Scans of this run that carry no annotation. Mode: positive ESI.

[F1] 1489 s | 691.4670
strong (>30%): 691.467
weak (<5%): 309.279 307.262

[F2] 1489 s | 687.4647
strong (>30%): 687.464
medium (5-30%): 309.279 307.263 239.106

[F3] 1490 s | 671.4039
strong (>30%): 669.453
medium (5-30%): 604.421 603.417
weak (<5%): 90.976

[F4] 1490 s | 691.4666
strong (>30%): 691.467
weak (<5%): 688.971 309.279 307.263

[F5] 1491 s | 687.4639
strong (>30%): 687.463
medium (5-30%): 309.279 307.263

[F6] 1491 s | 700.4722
strong (>30%): 700.472
medium (5-30%): 698.497 697.999 658.409
weak (<5%): 659.410

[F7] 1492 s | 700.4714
strong (>30%): 700.472
medium (5-30%): 697.997 658.408
weak (<5%): 698.497

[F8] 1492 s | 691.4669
strong (>30%): 691.467
weak (<5%): 689.333 688.968 309.278 307.263

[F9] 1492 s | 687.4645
strong (>30%): 687.464
medium (5-30%): 309.277 307.263
weak (<5%): 239.106

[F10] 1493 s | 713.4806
strong (>30%): 713.480
weak (<5%): 678.962 309.278 307.263

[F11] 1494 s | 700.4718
strong (>30%): 700.471
medium (5-30%): 658.408
weak (<5%): 698.501 698.000 659.409 226.953 90.976

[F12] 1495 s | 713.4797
strong (>30%): 713.480
weak (<5%): 309.278 307.263 226.952

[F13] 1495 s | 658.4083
strong (>30%): 658.408
medium (5-30%): 656.445
weak (<5%): 655.942 560.438

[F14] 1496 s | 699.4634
strong (>30%): 699.464
medium (5-30%): 697.493 659.411 658.408
weak (<5%): 362.926 226.951 90.977

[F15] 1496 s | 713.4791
strong (>30%): 713.480
weak (<5%): 309.279 307.264

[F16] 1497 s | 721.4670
strong (>30%): 721.468
medium (5-30%): 719.508 691.467

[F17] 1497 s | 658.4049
strong (>30%): 658.407
medium (5-30%): 656.445
weak (<5%): 655.942 560.441

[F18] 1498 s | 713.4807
strong (>30%): 713.481
weak (<5%): 310.282 309.279 307.264

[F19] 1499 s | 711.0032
strong (>30%): 709.478 309.279 307.263
medium (5-30%): 708.966 310.283 308.265 95.085

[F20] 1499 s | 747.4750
strong (>30%): 714.484 713.983 713.481
medium (5-30%): 745.507 714.986

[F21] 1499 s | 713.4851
strong (>30%): 713.482
weak (<5%): 309.279 308.268 307.264

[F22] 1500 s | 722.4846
strong (>30%): 722.486
medium (5-30%): 691.972 691.467 680.388 662.378 658.408
weak (<5%): 720.502 720.014

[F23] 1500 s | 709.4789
strong (>30%): 709.478
medium (5-30%): 707.490 309.280 307.264
weak (<5%): 308.266 81.070

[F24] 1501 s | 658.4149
strong (>30%): 658.409
medium (5-30%): 656.445

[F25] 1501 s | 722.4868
strong (>30%): 722.486
medium (5-30%): 720.014 680.393 662.379 658.409
weak (<5%): 720.511 691.968 691.468 665.585

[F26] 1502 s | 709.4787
strong (>30%): 709.478
medium (5-30%): 707.489 309.279 307.265

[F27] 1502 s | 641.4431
strong (>30%): 641.441
medium (5-30%): 639.555
weak (<5%): 639.457 639.407

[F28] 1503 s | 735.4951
strong (>30%): 735.494
weak (<5%): 700.470

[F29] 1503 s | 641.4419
strong (>30%): 641.441
weak (<5%): 639.407

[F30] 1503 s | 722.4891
strong (>30%): 722.485
medium (5-30%): 720.011 680.388 662.380 658.409
weak (<5%): 720.498

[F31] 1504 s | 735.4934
strong (>30%): 735.494
weak (<5%): 309.279 307.265

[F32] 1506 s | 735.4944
strong (>30%): 735.494
weak (<5%): 310.283 309.279 308.268 307.263

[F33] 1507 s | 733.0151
strong (>30%): 731.489 309.279 307.264
medium (5-30%): 733.010 730.976 730.473 310.284 308.266 81.070

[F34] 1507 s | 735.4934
strong (>30%): 735.494
weak (<5%): 733.520 310.283 309.280 308.267 307.264

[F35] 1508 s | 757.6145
strong (>30%): 757.616
medium (5-30%): 722.486
weak (<5%): 755.516 723.495 722.991

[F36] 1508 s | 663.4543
strong (>30%): 663.458
weak (<5%): 256.962

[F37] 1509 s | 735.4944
strong (>30%): 735.494
weak (<5%): 310.282 309.279 308.267 307.263

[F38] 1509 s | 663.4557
strong (>30%): 663.457
weak (<5%): 660.975

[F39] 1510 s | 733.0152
strong (>30%): 731.490 309.279 307.263
medium (5-30%): 730.978 730.477 310.282 308.268 81.070

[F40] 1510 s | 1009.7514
strong (>30%): 1009.750
weak (<5%): 727.492

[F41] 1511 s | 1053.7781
strong (>30%): 1053.777
weak (<5%): 771.520

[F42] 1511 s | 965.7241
strong (>30%): 965.725
weak (<5%): 662.377

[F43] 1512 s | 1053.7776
strong (>30%): 1053.779
weak (<5%): 857.555 844.547 843.542 772.527 771.523 727.498

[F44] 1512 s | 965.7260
strong (>30%): 965.726
weak (<5%): 662.380

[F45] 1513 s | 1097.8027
strong (>30%): 1097.803
medium (5-30%): 815.547
weak (<5%): 816.550

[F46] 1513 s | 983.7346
strong (>30%): 983.735
medium (5-30%): 981.699

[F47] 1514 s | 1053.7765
strong (>30%): 1053.777
weak (<5%): 857.560 844.543 843.542 772.525 771.522

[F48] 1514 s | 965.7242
strong (>30%): 965.726
weak (<5%): 683.470

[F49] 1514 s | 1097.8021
strong (>30%): 1097.803
medium (5-30%): 815.547
weak (<5%): 888.572 887.566 816.552

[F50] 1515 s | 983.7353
strong (>30%): 983.737
weak (<5%): 981.701

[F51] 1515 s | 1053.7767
strong (>30%): 1053.777
weak (<5%): 857.560 844.549 843.543 772.525 771.522

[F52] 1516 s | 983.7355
strong (>30%): 983.736
weak (<5%): 981.700 701.479 309.281

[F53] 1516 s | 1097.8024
strong (>30%): 1097.803
medium (5-30%): 815.548
weak (<5%): 1028.762 1027.759 887.569 817.554 816.552

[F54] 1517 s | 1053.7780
strong (>30%): 1053.778
weak (<5%): 857.559 844.549 843.542 773.527 772.525 771.523 727.495

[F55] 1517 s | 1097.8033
strong (>30%): 1097.804
medium (5-30%): 815.548
weak (<5%): 1027.762 901.583 888.575 887.569 817.554 816.551

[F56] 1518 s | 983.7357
strong (>30%): 983.736
weak (<5%): 981.699 701.478

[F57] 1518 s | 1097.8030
strong (>30%): 1097.804
medium (5-30%): 815.547
weak (<5%): 1027.762 943.633 901.585 888.569 887.571 817.554 816.550 771.523 533.291

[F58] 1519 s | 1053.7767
strong (>30%): 1053.777
weak (<5%): 857.558 844.548 843.542 772.524 771.522 727.497 309.280

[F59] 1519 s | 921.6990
strong (>30%): 921.699
weak (<5%): 711.462

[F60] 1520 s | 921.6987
strong (>30%): 921.699
weak (<5%): 639.444

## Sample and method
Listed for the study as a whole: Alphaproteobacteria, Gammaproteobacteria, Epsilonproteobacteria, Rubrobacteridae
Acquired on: maXis
Sample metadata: method: C18 reversed phase, positive ESI, maXis QToF; extract: acetone extract of biomass; material: bacterial cells
Data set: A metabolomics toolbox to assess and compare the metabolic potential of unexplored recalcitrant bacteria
